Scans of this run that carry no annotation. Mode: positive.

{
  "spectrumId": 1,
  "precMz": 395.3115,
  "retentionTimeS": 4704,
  "peaks": [[109.1180,102],[123.1389,101],[151.1020,137],[165.1724,87],[335.1753,175],[337.1929,103],[349.1948,75],[359.3428,191],[377.2806,999],[378.3502,184]]
}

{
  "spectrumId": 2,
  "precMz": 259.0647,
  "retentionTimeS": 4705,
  "peaks": [[157.0572,158],[171.1333,99],[185.1973,124],[199.1067,529],[201.1980,129],[203.1513,134],[217.1797,355],[231.2769,179],[241.2236,999],[242.0600,411]]
}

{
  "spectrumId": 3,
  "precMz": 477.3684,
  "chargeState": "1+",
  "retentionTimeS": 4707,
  "peaks": [[389.2308,73],[401.2626,80],[403.2358,104],[417.3846,161],[419.3793,213],[431.2113,77],[432.1877,73],[441.3969,119],[459.3539,999],[460.3565,201]]
}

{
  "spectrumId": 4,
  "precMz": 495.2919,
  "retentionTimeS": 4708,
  "peaks": [[100.1123,44],[259.0648,781],[327.0792,41],[383.1404,327],[439.2031,999]]
}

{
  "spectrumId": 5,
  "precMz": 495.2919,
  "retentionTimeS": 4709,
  "peaks": [[259.0483,579],[383.1763,72],[435.4540,95],[437.2889,38],[439.2612,999],[440.2873,71],[449.3947,48],[450.4360,116],[477.4109,311],[478.4510,63]]
}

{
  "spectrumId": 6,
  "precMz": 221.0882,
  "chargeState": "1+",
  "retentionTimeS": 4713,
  "peaks": [[102.9525,28],[104.9681,62],[116.9682,49],[118.9838,586],[132.9993,35],[161.0306,408],[179.0412,135],[221.0879,999]]
}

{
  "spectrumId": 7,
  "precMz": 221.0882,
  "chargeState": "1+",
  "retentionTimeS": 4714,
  "peaks": [[123.1311,157],[137.1617,88],[150.1635,55],[161.0642,511],[163.1488,291],[165.1787,130],[179.1825,241],[193.1466,212],[203.2255,999],[204.1826,125]]
}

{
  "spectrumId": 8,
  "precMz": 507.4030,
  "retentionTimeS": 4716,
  "peaks": [[447.3138,120],[448.4165,101],[449.2910,114],[450.0551,81],[461.4616,183],[462.3764,999],[471.4644,99],[488.8232,53],[489.4496,653],[490.3701,116]]
}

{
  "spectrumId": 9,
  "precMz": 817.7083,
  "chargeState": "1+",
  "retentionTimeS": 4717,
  "peaks": [[183.9755,999],[184.9627,161],[185.9867,56],[729.2457,33],[741.6565,32],[757.7654,90],[781.9193,43],[798.9325,63],[799.7617,459],[800.7874,77]]
}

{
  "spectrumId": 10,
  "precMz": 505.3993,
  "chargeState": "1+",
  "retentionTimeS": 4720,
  "peaks": [[175.1020,90],[231.1786,94],[393.6920,106],[445.3808,201],[447.3225,185],[459.4565,185],[462.0387,129],[470.0453,194],[487.4978,999],[488.3831,310]]
}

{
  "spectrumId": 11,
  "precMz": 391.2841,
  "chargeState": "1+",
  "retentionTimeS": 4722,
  "peaks": [[113.0925,335],[148.9646,994],[166.9472,215],[261.0145,229],[279.0901,999],[279.7433,60],[373.2957,147],[374.2998,33]]
}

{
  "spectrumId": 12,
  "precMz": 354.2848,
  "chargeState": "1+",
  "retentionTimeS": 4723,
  "peaks": [[103.0697,999],[175.0938,629],[336.3986,76],[337.2214,318]]
}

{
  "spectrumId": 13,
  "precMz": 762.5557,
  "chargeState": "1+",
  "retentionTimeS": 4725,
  "peaks": [[100.1121,999],[184.0731,686],[495.2650,77],[551.3270,151],[607.3903,105]]
}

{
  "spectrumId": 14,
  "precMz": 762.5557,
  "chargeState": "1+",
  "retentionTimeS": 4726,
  "peaks": [[183.9625,123],[607.5111,71],[663.4716,999],[744.7642,45]]
}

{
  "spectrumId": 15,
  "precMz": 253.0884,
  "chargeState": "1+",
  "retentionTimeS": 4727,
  "peaks": [[100.1120,62],[108.9265,721],[116.9680,81],[123.0805,47],[126.9371,143],[132.9628,234],[150.9734,59],[168.9839,999],[195.0358,84],[211.0306,190]]
}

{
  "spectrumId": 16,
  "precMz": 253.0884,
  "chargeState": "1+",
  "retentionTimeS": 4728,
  "peaks": [[169.0047,71],[192.9830,165],[195.0743,187],[210.9662,999],[217.1447,100],[225.1717,30],[235.1487,490]]
}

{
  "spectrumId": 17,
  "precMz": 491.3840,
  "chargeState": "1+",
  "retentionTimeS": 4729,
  "peaks": [[391.2568,77],[392.3172,163],[403.2635,127],[431.2157,134],[433.3597,131],[434.9635,181],[473.3691,999],[474.4392,205],[482.9207,126],[491.3871,399]]
}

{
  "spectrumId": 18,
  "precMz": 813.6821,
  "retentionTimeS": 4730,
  "peaks": [[183.9623,999],[628.5917,67],[795.6256,452]]
}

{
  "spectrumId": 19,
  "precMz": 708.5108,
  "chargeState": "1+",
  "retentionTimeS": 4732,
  "peaks": [[100.1121,69],[184.0733,102],[439.2029,37],[495.2651,680],[551.3273,999],[607.3905,579],[663.4504,140]]
}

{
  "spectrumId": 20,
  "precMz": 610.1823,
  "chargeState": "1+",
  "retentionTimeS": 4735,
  "peaks": [[149.0449,155],[221.0842,281],[239.0949,120],[281.0511,149],[283.2637,75],[285.0097,290],[299.0618,182],[355.0698,999],[400.9846,126],[415.0365,95]]
}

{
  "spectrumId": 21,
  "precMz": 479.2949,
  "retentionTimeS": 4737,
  "peaks": [[151.0889,69],[349.3119,71],[419.4728,143],[421.3731,141],[433.4036,146],[434.3478,744],[435.5123,51],[443.4064,144],[461.3432,999],[462.3537,137]]
}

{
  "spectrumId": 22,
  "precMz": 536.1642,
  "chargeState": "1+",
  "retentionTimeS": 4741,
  "peaks": [[149.0448,562],[167.0552,119],[221.0840,125],[223.0633,108],[281.0510,820],[299.0616,999],[344.9761,234],[359.0281,154],[415.0364,460],[476.8702,112]]
}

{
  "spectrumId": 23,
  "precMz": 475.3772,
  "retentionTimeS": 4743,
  "peaks": [[141.1592,173],[289.2659,209],[303.2138,139],[307.2803,152],[317.1144,147],[415.3691,121],[417.3262,129],[419.2357,999],[457.3838,572],[458.3494,148]]
}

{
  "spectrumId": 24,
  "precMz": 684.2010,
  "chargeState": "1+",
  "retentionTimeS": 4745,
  "peaks": [[149.0448,498],[221.0843,409],[225.0429,424],[239.0948,201],[285.0097,383],[299.0615,205],[341.0177,652],[355.0699,317],[359.0286,999],[400.9841,176]]
}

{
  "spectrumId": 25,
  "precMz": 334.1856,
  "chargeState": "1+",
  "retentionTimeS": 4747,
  "peaks": [[97.0639,563],[99.0112,280],[101.0315,648],[113.0437,415],[149.0862,373],[169.0532,357],[171.0605,539],[274.1475,282],[316.2072,999],[317.1247,935]]
}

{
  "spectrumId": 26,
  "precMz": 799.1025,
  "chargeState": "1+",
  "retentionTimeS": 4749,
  "peaks": [[183.9924,406],[547.3562,210],[605.0698,253],[657.7207,208],[725.3820,195],[739.6361,992],[740.6270,552],[763.2596,290],[780.6466,905],[781.6984,999]]
}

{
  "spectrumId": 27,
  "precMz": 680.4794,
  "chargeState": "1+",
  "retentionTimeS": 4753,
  "peaks": [[568.3492,47],[606.5192,69],[620.5968,89],[621.4432,45],[623.6543,49],[624.4220,236],[627.1008,77],[645.3146,54],[662.5004,999],[663.5297,264]]
}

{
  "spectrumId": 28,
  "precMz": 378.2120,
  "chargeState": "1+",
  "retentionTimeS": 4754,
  "peaks": [[97.0732,107],[100.0844,131],[123.1040,138],[318.1450,227],[320.0562,217],[321.1308,114],[342.2746,110],[359.2738,212],[360.2030,999],[361.1670,636]]
}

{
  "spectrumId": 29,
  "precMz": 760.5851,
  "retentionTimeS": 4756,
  "peaks": [[183.9957,999],[280.9926,152],[281.9880,91],[283.0655,85],[504.1133,79],[505.1143,268],[700.6144,83],[742.1814,105],[742.7863,186],[743.5150,110]]
}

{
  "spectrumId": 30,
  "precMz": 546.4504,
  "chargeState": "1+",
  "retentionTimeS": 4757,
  "peaks": [[447.2996,999],[528.3762,131],[529.4846,144]]
}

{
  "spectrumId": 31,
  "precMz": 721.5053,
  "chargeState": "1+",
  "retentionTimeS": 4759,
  "peaks": [[100.1119,82],[173.1387,44],[184.0730,999],[185.0770,147],[269.9442,41],[361.4042,45],[430.4672,41],[479.7068,42],[645.2026,45],[674.2178,41]]
}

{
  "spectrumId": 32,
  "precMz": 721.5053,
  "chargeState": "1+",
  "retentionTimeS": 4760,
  "peaks": [[184.0191,144],[419.4637,101],[447.4757,114],[575.6006,99],[591.4080,227],[645.4619,115],[661.5432,363],[663.4608,277],[703.5454,999],[704.6190,162]]
}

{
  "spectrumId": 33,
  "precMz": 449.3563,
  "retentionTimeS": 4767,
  "peaks": [[85.0746,257],[99.1280,195],[141.0274,705],[142.0592,574],[289.1235,406],[290.1360,999],[291.1877,934],[308.1666,230],[309.2460,340],[431.4042,598]]
}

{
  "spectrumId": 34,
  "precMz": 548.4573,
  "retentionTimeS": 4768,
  "peaks": [[97.0652,41],[100.1121,999],[101.1153,188],[137.1326,35],[305.1369,46],[306.1443,54],[376.1890,31],[411.2373,35],[538.5727,32]]
}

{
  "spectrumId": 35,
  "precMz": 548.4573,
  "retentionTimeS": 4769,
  "peaks": [[306.1381,112],[418.3874,154],[448.5458,173],[449.3657,467],[488.4599,179],[490.3194,159],[491.3090,96],[493.2554,128],[530.4019,999],[531.4434,445]]
}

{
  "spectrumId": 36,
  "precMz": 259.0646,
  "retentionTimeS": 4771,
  "peaks": [[157.0661,182],[173.0797,179],[185.1473,161],[199.1165,491],[201.2061,165],[203.1936,244],[217.1067,317],[231.1220,320],[241.2038,999],[242.2488,240]]
}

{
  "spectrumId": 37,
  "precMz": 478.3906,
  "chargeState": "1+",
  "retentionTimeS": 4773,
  "peaks": [[419.4913,31],[433.3152,999],[460.3356,186],[461.2807,81]]
}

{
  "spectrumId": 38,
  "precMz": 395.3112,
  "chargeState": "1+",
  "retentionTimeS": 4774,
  "peaks": [[109.1494,149],[151.1564,127],[193.1854,73],[233.2345,63],[335.1720,170],[337.1649,93],[349.3259,81],[359.3705,149],[377.2576,999],[378.2933,141]]
}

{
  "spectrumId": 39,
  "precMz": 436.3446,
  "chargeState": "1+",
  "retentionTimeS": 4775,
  "peaks": [[100.1208,531],[323.0085,47],[324.0232,40],[325.0088,55],[376.2740,42],[378.3695,37],[391.2845,999],[417.4264,42],[418.3332,251],[419.3845,105]]
}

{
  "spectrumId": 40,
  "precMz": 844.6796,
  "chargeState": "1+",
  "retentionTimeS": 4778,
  "peaks": [[184.0151,999],[185.0935,46],[573.5959,32],[726.4872,30],[784.8693,40],[786.5724,48],[808.6970,37],[826.6748,406],[827.6027,44]]
}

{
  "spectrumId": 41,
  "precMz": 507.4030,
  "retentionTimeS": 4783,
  "peaks": [[447.3114,180],[448.4297,62],[449.2701,87],[450.0225,96],[461.3704,139],[462.3748,999],[471.4524,117],[488.5969,41],[489.4478,623],[490.3825,130]]
}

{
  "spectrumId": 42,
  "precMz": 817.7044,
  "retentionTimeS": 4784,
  "peaks": [[183.9876,999],[184.9846,106],[186.0385,31],[757.6224,109],[759.6946,42],[799.6852,444],[800.7284,39]]
}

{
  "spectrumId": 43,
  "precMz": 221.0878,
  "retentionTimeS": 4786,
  "peaks": [[102.9525,22],[104.9681,57],[116.9681,37],[118.9837,522],[132.9994,33],[161.0306,381],[179.0412,127],[221.0878,999]]
}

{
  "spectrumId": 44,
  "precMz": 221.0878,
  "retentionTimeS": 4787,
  "peaks": [[137.0397,89],[147.0910,66],[161.0145,493],[162.9845,230],[163.8853,86],[165.1425,113],[175.0815,302],[179.0154,205],[203.0678,999],[203.9538,100]]
}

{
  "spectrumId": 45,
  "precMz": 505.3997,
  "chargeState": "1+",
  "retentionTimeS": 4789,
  "peaks": [[291.1900,101],[364.3279,77],[429.2246,80],[431.3156,152],[445.3096,134],[447.1875,302],[459.6840,97],[460.4458,119],[487.4995,999],[496.8008,169]]
}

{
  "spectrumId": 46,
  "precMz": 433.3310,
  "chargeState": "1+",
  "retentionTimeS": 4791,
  "peaks": [[85.0798,296],[127.0555,608],[141.0579,596],[275.0818,999],[289.0931,945],[293.1323,226],[307.1432,269],[320.9220,459],[322.9034,334],[415.4403,216]]
}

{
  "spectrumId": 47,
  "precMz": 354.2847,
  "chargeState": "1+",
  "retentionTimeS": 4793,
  "peaks": [[103.0933,999],[175.0411,699],[337.2333,314]]
}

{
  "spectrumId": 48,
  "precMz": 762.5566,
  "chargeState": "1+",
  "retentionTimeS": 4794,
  "peaks": [[100.1122,999],[184.0732,847],[495.2651,79],[551.3273,153],[607.3900,105]]
}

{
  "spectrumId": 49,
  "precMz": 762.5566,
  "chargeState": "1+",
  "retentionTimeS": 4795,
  "peaks": [[183.9948,182],[607.4109,85],[663.4419,999],[664.1586,49],[744.7151,63]]
}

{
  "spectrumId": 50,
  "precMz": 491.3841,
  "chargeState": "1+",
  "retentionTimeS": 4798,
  "peaks": [[403.1900,102],[431.3420,196],[433.3724,128],[435.2352,121],[445.4251,106],[449.6678,89],[455.3148,121],[472.7784,75],[473.4075,999],[474.4267,168]]
}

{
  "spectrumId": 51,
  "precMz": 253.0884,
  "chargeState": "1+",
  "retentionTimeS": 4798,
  "peaks": [[100.1122,69],[108.9266,695],[116.9681,80],[126.9372,129],[132.9629,213],[150.9736,59],[168.9840,999],[195.0362,85],[211.0308,175],[235.1668,44]]
}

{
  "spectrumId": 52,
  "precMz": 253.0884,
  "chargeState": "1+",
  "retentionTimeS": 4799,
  "peaks": [[168.9755,130],[179.0759,49],[193.0499,222],[195.0646,289],[197.1772,56],[207.1295,82],[211.0044,999],[211.9733,42],[217.2099,119],[235.1054,639]]
}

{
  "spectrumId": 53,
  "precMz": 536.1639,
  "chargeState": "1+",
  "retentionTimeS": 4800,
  "peaks": [[149.0448,588],[167.0552,130],[221.0841,124],[223.0633,116],[281.0510,840],[299.0617,999],[341.0175,105],[344.9760,247],[359.0286,165],[415.0365,467]]
}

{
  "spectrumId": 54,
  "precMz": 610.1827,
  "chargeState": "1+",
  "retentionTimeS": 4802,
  "peaks": [[149.0448,180],[221.0840,287],[239.0945,127],[281.0510,165],[283.2632,94],[285.0095,340],[299.0616,194],[355.0695,999],[400.9838,129],[415.0365,97]]
}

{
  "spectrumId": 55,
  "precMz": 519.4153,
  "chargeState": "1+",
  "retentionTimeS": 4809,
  "peaks": [[420.3280,103],[431.4316,99],[457.3782,115],[459.3783,217],[461.2181,253],[483.3829,118],[501.4380,999],[502.3845,285],[503.2364,112],[519.4207,796]]
}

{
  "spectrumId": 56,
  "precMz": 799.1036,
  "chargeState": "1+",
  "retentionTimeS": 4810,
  "peaks": [[100.1122,166],[146.9818,82],[184.0731,999],[185.0756,72],[314.9243,116],[429.0641,386],[516.1194,60],[552.4309,64],[739.5594,66],[777.3069,53]]
}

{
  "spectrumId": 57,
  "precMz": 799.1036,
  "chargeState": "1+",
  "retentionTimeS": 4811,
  "peaks": [[184.0447,252],[411.0462,166],[429.0719,200],[524.7145,194],[738.7378,234],[739.6112,999],[740.6969,464],[741.7618,190],[780.7310,786],[781.7206,905]]
}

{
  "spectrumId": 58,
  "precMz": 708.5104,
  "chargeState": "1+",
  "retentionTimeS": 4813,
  "peaks": [[100.1122,57],[184.0731,66],[439.2025,235],[448.8050,37],[495.2653,999],[514.8906,30],[551.3275,415],[607.3920,72]]
}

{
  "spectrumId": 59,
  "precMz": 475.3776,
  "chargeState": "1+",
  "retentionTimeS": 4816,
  "peaks": [[141.1403,186],[289.0971,286],[303.1327,190],[317.1586,214],[363.1670,138],[415.3033,102],[417.2827,111],[419.1906,999],[457.3571,719],[458.4102,129]]
}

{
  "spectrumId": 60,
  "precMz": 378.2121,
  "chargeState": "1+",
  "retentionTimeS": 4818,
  "peaks": [[115.0868,103],[123.0953,137],[248.0159,101],[279.1893,123],[318.3381,205],[320.2341,129],[321.2544,151],[359.3309,104],[360.2522,999],[361.2132,577]]
}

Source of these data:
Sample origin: Mus musculus
Instrument: LTQ Orbitrap Velos Pro
Study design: Lipidomics of mouse lung after infection with wild-type or mutant H7N9 influenza virus, compared with mock inoculation. Lungs were collected at 1, 2, 4 and 7 days after infection with about 5 biological replicates per group.
Time: 1 days
Method: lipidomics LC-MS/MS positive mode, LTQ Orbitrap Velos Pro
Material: lung
Dataset: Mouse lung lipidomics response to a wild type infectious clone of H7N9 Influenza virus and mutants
